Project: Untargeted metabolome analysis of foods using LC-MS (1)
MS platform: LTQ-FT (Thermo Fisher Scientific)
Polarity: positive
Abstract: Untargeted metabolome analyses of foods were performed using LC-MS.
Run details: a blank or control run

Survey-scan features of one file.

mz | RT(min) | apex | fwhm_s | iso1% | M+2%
640.560 | 96.60 | 2.7e3 | 67 | - | -
394.593 | 96.64 | 3.2e3 | 23 | - | -
460.361 | 96.64 | 2.4e3 | 27 | - | -
454.247 | 96.68 | 3.9e3 | 87 | - | -
472.257 | 96.71 | 5.0e3 | 250 | - | -
552.425 | 96.71 | 3.7e3 | 21 | - | -
424.945 | 96.71 | 3.2e3 | 19 | - | -
441.271 | 96.71 | 2.3e3 | 118 | - | -
935.552 | 96.74 | 5.5e3 | 36 | 60 | 27
789.174 | 96.74 | 4.1e3 | 25 | - | -
667.607 | 96.74 | 2.8e3 | 45 | - | -
966.596 | 96.78 | 2.6e3 | 38 | 81 | -
343.266 | 96.85 | 3.6e3 | 25 | - | -
403.233 | 96.88 | 5.6e3 | 23 | 21 | -
283.263 | 96.88 | 5.2e3 | 51 | - | -
690.511 | 96.88 | 5.0e3 | 15 | - | -
789.151 | 96.88 | 3.9e3 | 8 | - | -
552.415 | 96.88 | 3.2e3 | 8 | - | -
373.240 | 96.88 | 3.1e3 | 40 | - | -
667.607 | 96.88 | 2.8e3 | 19 | - | -
364.269 | 96.92 | 3.4e3 | 135 | - | -
198.185 | 96.92 | 2.4e3 | 105 | - | -
690.539 | 96.99 | 5.3e3 | 15 | - | -
789.184 | 96.99 | 3.8e3 | 30 | - | -
424.953 | 96.99 | 2.7e3 | 40 | - | -
394.601 | 96.99 | 2.6e3 | 28 | - | -
613.814 | 97.02 | 4.5e3 | 11 | - | -
922.569 | 97.02 | 3.9e3 | 36 | 61 | -
908.511 | 97.02 | 3.2e3 | 32 | 45 | -
552.434 | 97.02 | 3.0e3 | 11 | - | -
614.484 | 97.02 | 2.8e3 | 44 | - | -
298.246 | 97.06 | 2.4e3 | 49 | - | -
324.207 | 97.09 | 2.8e3 | 28 | - | -
424.937 | 97.13 | 2.6e3 | 25 | - | -
690.514 | 97.17 | 5.1e3 | 13 | - | -
613.792 | 97.17 | 5.0e3 | 13 | - | -
789.155 | 97.17 | 3.8e3 | 11 | - | -
373.240 | 97.17 | 3.2e3 | 58 | - | -
640.560 | 97.17 | 2.7e3 | 26 | - | -
364.269 | 97.20 | 3.4e3 | 86 | - | -
654.539 | 97.24 | 3.8e3 | 102 | - | -
864.488 | 97.31 | 3.6e3 | 36 | - | -
878.543 | 97.38 | 4.8e3 | 36 | 58 | 20
281.247 | 97.42 | 2.3e3 | 59 | - | -
1381.019 | 97.45 | 2.6e3 | 15 | - | -
776.574 | 97.45 | 2.4e3 | 21 | 45 | -
789.174 | 97.49 | 4.4e3 | 34 | - | -
834.516 | 97.52 | 4.6e3 | 38 | - | -
345.282 | 97.52 | 4.0e3 | 118 | - | -
613.775 | 97.52 | 2.6e3 | 12 | - | -
454.247 | 97.56 | 3.4e3 | 64 | - | -
690.514 | 97.59 | 4.9e3 | 15 | - | -
613.793 | 97.59 | 4.7e3 | 15 | - | -
249.206 | 97.59 | 2.5e3 | 19 | - | -
789.159 | 97.62 | 3.7e3 | 13 | - | -
804.476 | 97.62 | 3.5e3 | 29 | 25 | -
820.466 | 97.62 | 3.5e3 | 36 | 55 | -
552.417 | 97.62 | 3.2e3 | 15 | - | -
835.520 | 97.62 | 2.9e3 | 34 | 35 | -
526.431 | 97.66 | 2.7e3 | 40 | - | -
613.807 | 97.69 | 6.0e3 | 25 | - | -
394.594 | 97.69 | 2.9e3 | 49 | - | -
460.361 | 97.69 | 2.7e3 | 73 | - | -
920.698 | 97.73 | 2.3e3 | 40 | - | -
994.475 | 97.76 | 3.7e3 | 17 | 89 | -
249.206 | 97.76 | 2.5e3 | 13 | - | -
790.490 | 97.80 | 5.2e3 | 39 | 55 | -
422.257 | 97.80 | 3.9e3 | 143 | 18 | -
394.595 | 97.80 | 3.5e3 | 41 | - | -
424.947 | 97.80 | 3.5e3 | 79 | - | -
502.208 | 97.80 | 2.6e3 | 21 | - | -
613.824 | 97.83 | 4.2e3 | 15 | - | -
343.266 | 97.83 | 3.1e3 | 65 | - | -
424.959 | 97.83 | 2.6e3 | 39 | - | -
732.547 | 97.87 | 2.6e3 | 24 | 45 | -
613.797 | 97.91 | 5.2e3 | 45 | - | -
690.521 | 97.91 | 5.2e3 | 47 | - | -
781.428 | 97.91 | 2.3e3 | 38 | - | -
198.185 | 97.91 | 2.3e3 | 90 | - | -
424.940 | 97.91 | 2.3e3 | 13 | - | -
1380.992 | 97.94 | 2.8e3 | 62 | - | -
552.422 | 98.02 | 3.5e3 | 22 | - | -
715.421 | 98.06 | 5.8e3 | 37 | - | -
746.464 | 98.09 | 5.7e3 | 30 | 54 | -
613.811 | 98.09 | 4.2e3 | 47 | - | -
373.241 | 98.09 | 2.6e3 | 60 | - | -
281.247 | 98.13 | 2.5e3 | 45 | - | -
688.521 | 98.16 | 3.4e3 | 26 | - | -
716.436 | 98.20 | 3.9e3 | 45 | - | -
249.206 | 98.20 | 2.4e3 | 26 | - | -
658.510 | 98.23 | 2.5e3 | 73 | 49 | -
702.437 | 98.27 | 5.4e3 | 34 | 43 | -
324.207 | 98.27 | 2.8e3 | 35 | 30 | -
789.149 | 98.31 | 3.4e3 | 33 | - | -
552.409 | 98.31 | 3.3e3 | 44 | - | -
671.395 | 98.34 | 4.9e3 | 28 | 45 | -
690.493 | 98.38 | 4.7e3 | 15 | - | -
613.776 | 98.38 | 4.6e3 | 28 | - | -
627.368 | 98.41 | 2.6e3 | 28 | - | -
644.495 | 98.48 | 4.6e3 | 26 | 27 | -
